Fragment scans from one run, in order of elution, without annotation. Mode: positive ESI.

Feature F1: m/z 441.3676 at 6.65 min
95.056 56
109.073 56
121.075 74
135.093 96
137.109 50
149.073 143
175.127 50
189.145 89
191.161 73
233.175 79
287.225 164
288.230 49
439.352 632
441.367 999

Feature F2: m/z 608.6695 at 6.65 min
296.319 196
297.324 38
300.315 20
324.356 12
338.370 11
352.385 189
353.389 55
356.381 29
547.269 169
548.273 48
590.659 80
591.662 35
606.652 11
608.670 999

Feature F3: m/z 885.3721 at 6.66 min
119.059 680
377.046 106
455.096 87
495.128 88
575.268 111
649.210 248
650.217 106
689.246 289
690.247 98
767.292 570
768.295 283
807.323 385
808.330 216
885.371 999

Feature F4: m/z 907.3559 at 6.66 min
184.054 12
439.348 10
515.186 11
575.259 11
662.306 14
886.373 18
903.574 32
903.677 19
904.570 28
904.633 35
904.749 16
905.509 12
905.619 33
907.354 999

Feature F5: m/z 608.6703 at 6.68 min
296.320 170
297.324 44
300.314 25
324.350 11
338.368 9
352.386 164
353.389 61
356.380 17
547.268 100
548.271 31
590.660 48
591.665 25
606.653 11
608.670 999

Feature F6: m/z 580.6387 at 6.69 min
268.287 65
269.289 23
296.320 176
297.324 37
300.314 15
324.353 168
325.356 51
328.344 23
352.389 56
562.627 84
563.634 29
577.442 15
578.658 176
580.637 999

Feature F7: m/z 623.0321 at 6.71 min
289.931 57
331.944 99
351.954 82
393.964 201
413.970 119
415.966 116
455.984 168
457.980 59
475.990 178
477.985 338
540.004 845
541.007 97
558.016 296
623.032 999

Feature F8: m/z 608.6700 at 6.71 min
282.303 9
296.320 202
297.325 55
300.315 19
324.350 11
338.371 14
352.386 204
353.389 65
356.381 24
547.269 11
590.661 71
591.663 40
606.656 13
608.670 999

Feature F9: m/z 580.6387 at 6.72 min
268.287 92
269.288 13
296.319 178
297.322 22
300.316 25
324.353 156
325.357 62
352.387 55
423.355 25
562.625 79
563.631 37
578.445 11
578.659 218
580.638 999

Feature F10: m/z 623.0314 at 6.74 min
289.930 59
331.944 102
351.950 73
393.964 205
413.971 127
415.967 110
455.983 167
457.979 66
475.989 205
477.985 340
540.005 856
541.005 108
558.014 296
623.032 999

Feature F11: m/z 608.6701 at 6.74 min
282.304 14
296.320 188
297.322 49
300.313 21
324.352 13
338.369 12
352.386 187
353.389 55
356.381 19
590.658 56
591.662 33
592.665 11
606.662 11
608.670 999

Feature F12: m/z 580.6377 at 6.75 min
268.287 77
269.294 14
296.320 153
297.325 48
300.315 30
324.353 194
325.354 37
328.351 26
352.385 62
423.355 44
562.626 68
563.630 27
578.658 173
580.638 999

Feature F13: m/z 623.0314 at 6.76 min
269.924 62
289.932 73
331.944 145
351.952 100
393.963 225
413.970 167
415.966 155
455.983 190
475.990 237
477.985 376
540.003 983
541.005 106
558.015 304
623.031 999

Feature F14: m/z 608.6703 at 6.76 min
282.302 11
296.320 211
297.325 34
300.315 22
352.385 191
353.389 47
356.382 13
590.659 70
591.664 33
605.425 12
606.423 10
606.477 9
606.656 10
608.670 999

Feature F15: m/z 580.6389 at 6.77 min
268.288 64
296.319 161
297.325 46
300.314 22
324.353 165
325.356 28
328.347 21
352.384 70
423.355 82
424.362 17
562.631 57
563.635 28
578.658 173
580.638 999

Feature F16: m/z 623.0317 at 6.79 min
289.931 57
331.944 94
351.951 74
393.964 169
413.970 101
415.966 103
455.983 147
457.979 45
475.990 165
477.986 315
540.003 819
541.004 83
558.015 270
623.031 999

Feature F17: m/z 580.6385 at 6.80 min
268.286 73
296.321 164
297.323 35
300.315 20
324.353 156
325.355 44
328.348 27
352.388 60
353.390 26
423.355 58
562.629 64
563.630 35
578.659 201
580.639 999

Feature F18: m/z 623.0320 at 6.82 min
289.931 47
331.944 81
351.951 65
393.964 194
413.971 89
415.967 114
455.983 147
457.979 56
475.990 176
477.985 329
540.004 829
541.007 97
558.015 256
623.032 999

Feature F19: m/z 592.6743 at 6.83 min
119.059 8
283.252 8
284.317 12
312.309 10
340.388 11
341.384 8
423.354 25
533.253 8
571.476 10
589.401 14
589.431 14
590.432 10
590.671 9
592.675 999

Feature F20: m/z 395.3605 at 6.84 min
81.039 314
95.056 309
105.041 374
107.057 330
109.074 278
131.060 372
133.077 538
145.078 911
147.094 488
157.080 290
159.095 999
173.112 305
199.128 282
395.358 884

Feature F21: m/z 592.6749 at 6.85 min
149.109 8
156.083 6
223.074 6
235.109 7
284.319 10
335.207 6
341.298 6
423.354 28
445.323 6
589.419 21
590.400 6
590.471 11
590.661 7
592.675 999

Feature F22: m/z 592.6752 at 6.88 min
95.056 8
282.304 8
283.249 8
284.318 13
311.284 10
340.389 7
352.389 8
423.357 49
589.400 10
589.438 8
590.414 9
590.472 9
590.655 10
592.674 999

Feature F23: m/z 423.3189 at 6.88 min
107.055 58
114.102 45
135.092 53
137.109 45
147.092 82
171.098 52
179.049 45
191.126 50
200.134 55
217.142 73
298.181 63
405.347 51
421.202 58
423.316 999

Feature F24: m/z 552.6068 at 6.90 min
268.289 18
282.302 23
296.320 598
297.323 126
298.327 16
300.315 57
301.319 13
324.353 17
325.361 9
509.355 10
534.594 101
535.596 36
550.627 86
552.606 999

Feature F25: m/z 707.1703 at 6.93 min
184.054 81
223.046 80
225.045 47
284.995 55
286.997 57
299.051 70
301.047 80
355.059 104
356.062 79
357.059 151
359.020 79
361.018 47
431.081 60
707.170 999

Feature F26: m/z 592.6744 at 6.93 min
81.039 6
173.109 6
191.162 5
284.317 8
296.320 6
333.193 7
340.387 9
423.354 47
576.650 6
589.429 11
590.451 10
592.674 999

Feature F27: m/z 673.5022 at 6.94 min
109.074 19
180.152 23
277.126 18
319.216 218
320.218 54
337.264 19
362.017 20
375.242 147
376.248 52
377.250 17
571.442 20
629.395 22
671.485 594
673.503 999

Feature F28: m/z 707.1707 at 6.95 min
184.052 122
223.047 70
284.999 62
286.995 74
299.054 77
355.060 102
356.061 127
357.060 175
358.062 73
361.020 117
373.093 78
431.082 66
705.512 78
707.170 999

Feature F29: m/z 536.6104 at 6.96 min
93.043 10
251.109 12
256.248 12
282.275 11
283.251 15
284.322 37
285.318 10
311.291 13
355.060 14
478.497 13
520.503 16
533.372 16
533.459 11
536.611 999

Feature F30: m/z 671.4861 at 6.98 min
91.026 24
95.054 21
133.078 20
163.125 20
180.156 36
235.115 36
319.211 122
375.245 124
376.249 49
668.470 34
669.379 24
669.428 27
669.492 43
671.487 999

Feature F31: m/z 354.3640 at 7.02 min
88.046 19
102.062 19
108.061 16
158.127 18
181.065 19
284.283 416
285.285 68
354.365 999

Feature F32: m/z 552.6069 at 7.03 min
268.283 11
282.303 32
283.305 7
296.320 631
297.324 140
298.327 14
300.315 78
301.318 10
324.353 17
534.596 88
535.597 40
549.449 8
550.627 97
552.606 999

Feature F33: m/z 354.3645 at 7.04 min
102.062 50
172.147 24
195.082 28
284.282 423
285.287 77
354.364 999

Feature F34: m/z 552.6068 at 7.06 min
158.060 7
268.286 13
282.303 32
283.309 11
296.320 594
297.323 140
298.330 17
300.315 65
301.317 13
324.353 7
534.596 86
535.599 41
550.627 103
552.607 999

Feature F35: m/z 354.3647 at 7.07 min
102.065 29
284.282 464
285.284 76
354.364 999

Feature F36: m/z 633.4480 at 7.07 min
81.039 48
133.076 52
190.882 189
211.076 392
324.353 80
352.384 102
445.343 86
446.337 48
630.456 92
630.505 68
631.388 46
631.479 180
631.541 61
633.450 999

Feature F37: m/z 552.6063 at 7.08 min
268.289 13
282.301 24
296.320 612
297.323 132
298.329 15
300.315 66
301.319 12
324.353 11
325.355 9
352.384 7
534.598 77
535.597 36
550.626 90
552.606 999

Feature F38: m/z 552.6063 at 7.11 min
268.287 20
282.304 33
296.320 630
297.323 143
298.330 12
300.315 55
301.318 15
324.352 17
534.595 83
535.599 36
536.602 9
550.440 8
550.628 99
552.606 999

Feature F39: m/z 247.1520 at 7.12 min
83.028 33
107.033 43
124.062 999
125.064 55
148.064 206
165.092 136
189.092 35

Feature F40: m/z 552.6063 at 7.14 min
268.289 15
282.304 20
296.320 603
297.323 117
298.326 16
300.315 61
301.318 14
324.354 16
352.383 7
534.594 87
535.600 37
550.625 91
552.606 999

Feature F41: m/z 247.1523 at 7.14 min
107.033 52
124.061 999
125.065 47
148.065 296
165.092 122
189.093 37

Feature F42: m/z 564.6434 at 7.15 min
281.282 23
282.267 81
283.272 16
284.282 39
299.292 33
310.301 62
311.280 28
312.316 15
327.327 23
375.240 14
561.405 28
561.445 34
562.418 17
564.643 999

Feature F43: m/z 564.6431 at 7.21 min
151.089 26
281.282 28
282.268 113
283.257 23
299.293 36
309.315 23
310.300 115
311.304 27
312.314 17
327.330 34
561.405 42
561.443 25
562.419 32
564.643 999

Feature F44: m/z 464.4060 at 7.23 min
109.071 83
121.075 111
149.073 64
226.163 278
236.151 137
254.161 176
299.048 77
418.395 104
436.410 496
437.414 116
445.372 73
446.396 241
447.400 187
464.406 999

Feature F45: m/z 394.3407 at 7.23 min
105.041 13
133.076 21
134.072 150
149.109 13
221.098 20
322.243 26
323.251 31
394.340 999

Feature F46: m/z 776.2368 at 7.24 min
223.047 305
225.028 119
281.040 129
284.997 247
299.050 513
355.062 999
356.063 403
357.060 184
359.019 374
360.018 100
361.015 100
371.094 274
372.092 176
429.081 143

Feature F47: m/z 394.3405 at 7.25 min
81.037 9
119.062 10
134.073 115
135.073 11
145.076 15
159.093 13
322.243 17
323.249 22
394.340 999

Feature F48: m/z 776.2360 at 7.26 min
223.048 324
225.027 118
281.039 96
284.997 222
299.051 500
300.052 96
355.062 999
356.063 362
357.059 191
359.021 394
360.021 145
371.093 271
372.096 134
429.084 198

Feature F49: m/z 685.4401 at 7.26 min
184.050 25
283.267 23
433.302 31
682.468 28
683.501 24
683.558 30
685.437 999

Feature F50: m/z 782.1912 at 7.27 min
223.045 61
299.051 68
300.049 58
355.065 83
356.064 119
357.060 163
358.061 60
359.025 59
361.019 120
362.021 55
371.095 61
372.096 49
779.577 49
782.191 999

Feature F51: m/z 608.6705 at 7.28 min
282.303 13
296.320 228
297.323 53
300.314 29
324.352 11
338.369 11
352.386 208
353.390 64
354.392 8
356.381 26
590.660 68
591.663 38
606.653 11
608.670 999

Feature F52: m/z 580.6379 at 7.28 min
268.288 70
282.304 16
296.319 195
297.324 46
300.315 17
324.352 150
325.356 51
328.349 23
352.385 74
353.387 17
562.628 93
563.634 45
578.658 230
580.639 999

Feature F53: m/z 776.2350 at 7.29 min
223.047 383
225.027 108
284.998 212
299.049 478
300.052 117
341.009 104
355.061 999
356.062 344
357.059 289
359.019 367
360.020 154
371.094 345
372.093 140
429.084 218

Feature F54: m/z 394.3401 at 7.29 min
91.023 13
97.034 20
131.061 18
134.072 140
135.076 16
147.093 13
252.160 11
322.241 20
323.249 26
324.254 17
355.242 12
394.340 999

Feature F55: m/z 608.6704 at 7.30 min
282.305 7
296.320 222
297.324 49
300.316 27
324.354 11
338.371 8
352.386 211
353.389 61
356.381 22
357.384 8
590.661 75
591.662 34
606.651 9
608.670 999

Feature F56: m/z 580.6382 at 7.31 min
268.288 72
269.292 19
296.320 178
297.323 40
300.315 21
324.353 168
325.355 50
328.351 14
352.386 54
353.386 17
562.626 82
563.632 37
578.658 214
580.639 999

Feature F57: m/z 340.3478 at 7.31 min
83.055 51
95.058 47
97.073 104
100.047 61
102.063 61
107.058 79
116.080 79
128.083 45
130.097 40
135.094 45
256.253 122
338.272 53
338.331 93
340.349 999

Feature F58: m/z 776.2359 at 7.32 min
184.053 155
223.046 375
225.025 169
284.998 322
297.070 169
299.050 573
355.061 999
356.062 479
357.060 194
359.019 568
360.023 186
371.092 484
372.094 261
429.083 280

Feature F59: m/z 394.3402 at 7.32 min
81.038 41
109.075 55
119.060 40
134.072 78
135.094 32
159.094 36
193.066 51
255.197 32
394.339 999

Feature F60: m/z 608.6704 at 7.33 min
282.303 10
296.320 226
297.323 50
300.314 25
324.355 14
338.369 13
352.385 212
353.389 57
354.391 6
356.381 19
590.660 71
591.663 31
606.653 6
608.670 999

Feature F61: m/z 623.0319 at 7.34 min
289.930 57
331.944 86
351.952 83
393.964 191
413.972 137
415.967 126
455.983 163
457.976 62
475.989 191
477.985 362
540.004 899
541.008 90
558.016 286
623.031 999

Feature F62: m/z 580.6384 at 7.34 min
268.288 85
269.290 11
296.320 178
297.323 31
300.311 17
324.353 172
325.356 41
328.346 19
352.384 71
353.387 17
562.629 71
563.631 32
578.660 204
580.639 999

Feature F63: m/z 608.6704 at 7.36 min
282.303 10
296.320 214
297.323 49
300.316 23
324.351 16
338.371 8
352.385 212
353.389 54
356.381 22
590.660 82
591.664 32
592.667 7
606.656 8
608.670 999

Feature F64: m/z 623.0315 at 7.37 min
289.931 60
331.945 104
351.950 87
393.964 204
413.971 135
415.966 126
455.985 195
457.980 56
475.988 198
477.985 352
540.004 999
541.005 103
558.015 309
623.032 992

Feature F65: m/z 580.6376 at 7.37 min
268.286 64
269.287 13
296.320 164
297.323 50
300.315 18
324.353 169
325.358 51
328.346 21
352.386 66
353.391 15
562.628 64
563.630 24
578.658 210
580.638 999

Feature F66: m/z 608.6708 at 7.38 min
282.303 9
296.320 220
297.324 55
300.315 29
324.352 12
338.367 11
352.386 214
353.389 49
356.380 22
357.383 8
590.659 70
591.662 30
606.659 10
608.670 999

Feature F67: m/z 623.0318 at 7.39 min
289.932 55
331.944 111
351.952 79
393.964 172
413.970 131
415.968 111
455.984 151
457.980 64
475.990 185
477.985 332
540.004 851
541.007 104
558.015 301
623.031 999

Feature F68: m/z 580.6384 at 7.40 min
268.287 68
296.320 156
297.325 35
300.314 21
324.352 174
325.357 35
328.348 21
352.384 59
353.388 11
562.625 65
563.630 25
578.470 13
578.659 213
580.637 999

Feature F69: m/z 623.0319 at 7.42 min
289.931 55
331.945 93
351.950 85
393.964 167
413.972 115
415.966 97
455.982 150
475.989 189
477.985 302
540.004 788
541.006 103
558.016 272
621.452 62
623.031 999

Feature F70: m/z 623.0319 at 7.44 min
289.932 62
331.943 91
351.954 63
393.963 161
413.971 100
415.965 98
455.983 151
457.980 60
475.988 159
477.985 312
540.005 813
541.007 101
558.014 248
623.032 999

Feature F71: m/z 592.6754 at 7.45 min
282.304 5
311.288 5
340.346 8
340.385 8
352.385 7
589.444 9
590.442 6
590.659 9
592.674 999

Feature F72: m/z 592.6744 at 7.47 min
282.300 7
284.319 15
310.302 5
312.316 7
338.361 6
340.347 7
340.385 8
547.282 5
589.438 12
590.492 6
590.654 6
592.674 999

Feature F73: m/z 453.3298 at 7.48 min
123.091 100
187.018 999
188.021 127
193.065 58
205.032 78
239.069 53
295.142 60
336.282 58
388.352 53
422.389 69
450.387 136

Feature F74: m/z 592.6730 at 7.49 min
210.128 5
282.305 6
284.283 6
284.312 5
311.288 6
340.348 5
340.388 8
589.471 7
590.456 7
590.659 8
592.675 999

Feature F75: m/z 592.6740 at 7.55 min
282.305 7
284.283 8
284.319 13
310.307 6
312.312 7
340.345 6
340.384 5
589.491 7
590.433 5
592.675 999

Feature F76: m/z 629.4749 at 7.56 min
223.051 36
299.048 68
300.053 26
317.200 166
318.200 28
319.208 31
355.061 85
373.229 72
424.355 34
626.481 35
626.521 33
627.342 35
627.500 80
629.474 999

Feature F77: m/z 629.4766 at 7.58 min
137.072 35
223.047 38
285.000 25
299.051 61
313.261 27
317.201 146
318.194 37
355.062 36
373.229 85
424.362 40
429.083 30
627.460 37
627.528 51
629.477 999

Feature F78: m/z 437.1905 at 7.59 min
95.055 59
100.084 82
123.015 60
435.261 59
435.303 111
435.366 147
437.190 999

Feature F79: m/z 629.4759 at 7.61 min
223.045 62
284.999 52
299.050 46
313.267 36
317.200 164
319.213 36
355.057 111
373.228 139
424.362 77
626.493 40
626.661 36
627.379 39
627.492 142
629.476 999

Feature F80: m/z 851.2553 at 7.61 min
223.047 209
284.997 170
299.050 342
300.052 85
355.061 999
356.062 303
357.060 191
359.019 307
371.093 313
372.094 142
373.089 96
429.082 176
430.083 101
445.116 97

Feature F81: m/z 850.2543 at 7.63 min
223.047 191
281.040 116
284.997 206
299.050 364
300.051 105
355.062 999
356.064 326
357.061 199
359.021 279
360.020 96
371.093 383
372.095 143
429.083 174
445.113 104

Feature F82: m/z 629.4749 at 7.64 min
285.003 50
286.002 53
290.196 51
313.265 72
317.197 152
318.198 117
319.208 60
355.063 185
373.229 84
424.358 150
425.356 62
626.503 60
627.488 140
629.476 999

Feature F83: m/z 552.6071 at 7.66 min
268.288 22
282.305 30
283.310 9
296.320 649
297.323 152
298.326 11
300.314 59
301.319 12
324.356 11
534.594 95
535.599 40
536.602 12
550.627 107
552.606 999

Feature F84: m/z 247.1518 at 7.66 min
83.028 48
107.033 109
124.061 999
125.066 76
148.064 308
149.067 33
165.090 99
189.095 53

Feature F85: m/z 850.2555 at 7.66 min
223.047 186
284.998 136
297.068 110
299.050 355
300.050 118
355.061 999
356.062 297
357.060 207
359.020 291
371.093 377
372.094 107
373.083 93
429.086 287
445.116 131

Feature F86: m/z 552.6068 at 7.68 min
268.287 11
282.303 15
296.320 586
297.324 130
298.328 14
300.315 56
301.317 20
311.285 6
324.355 10
534.596 82
535.598 34
550.627 115
552.606 999

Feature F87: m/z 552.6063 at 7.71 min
264.257 9
268.290 8
282.302 21
296.320 630
297.324 159
298.328 17
300.315 75
301.320 15
324.351 12
325.360 7
534.595 87
535.599 40
550.627 114
552.607 999

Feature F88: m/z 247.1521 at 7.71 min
107.032 53
124.062 999
125.065 117
148.065 309
165.092 73
189.093 32

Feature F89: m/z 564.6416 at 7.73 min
282.266 32
283.254 18
284.281 19
299.293 18
307.206 18
308.216 17
310.300 21
311.287 37
561.391 26
561.446 50
562.397 20
562.452 45
562.519 17
564.642 999

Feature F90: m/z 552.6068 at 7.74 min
264.255 18
268.286 20
282.302 26
296.320 636
297.323 148
298.325 21
300.314 73
301.318 20
324.353 15
534.595 114
535.600 39
536.599 7
550.627 120
552.606 999

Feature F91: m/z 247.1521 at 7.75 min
80.915 21
83.027 26
107.032 106
124.061 999
125.063 48
148.064 191
149.069 24
165.094 57
189.092 31

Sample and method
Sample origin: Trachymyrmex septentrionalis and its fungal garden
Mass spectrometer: impact HD
Study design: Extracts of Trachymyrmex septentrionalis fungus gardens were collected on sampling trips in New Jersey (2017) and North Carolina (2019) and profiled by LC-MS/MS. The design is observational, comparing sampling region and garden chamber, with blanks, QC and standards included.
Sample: extract: dichloromethane:methanol 2:1; material: fungus garden; latitude and longitude as deposited: 39.92 N, 74.52 W
Dataset: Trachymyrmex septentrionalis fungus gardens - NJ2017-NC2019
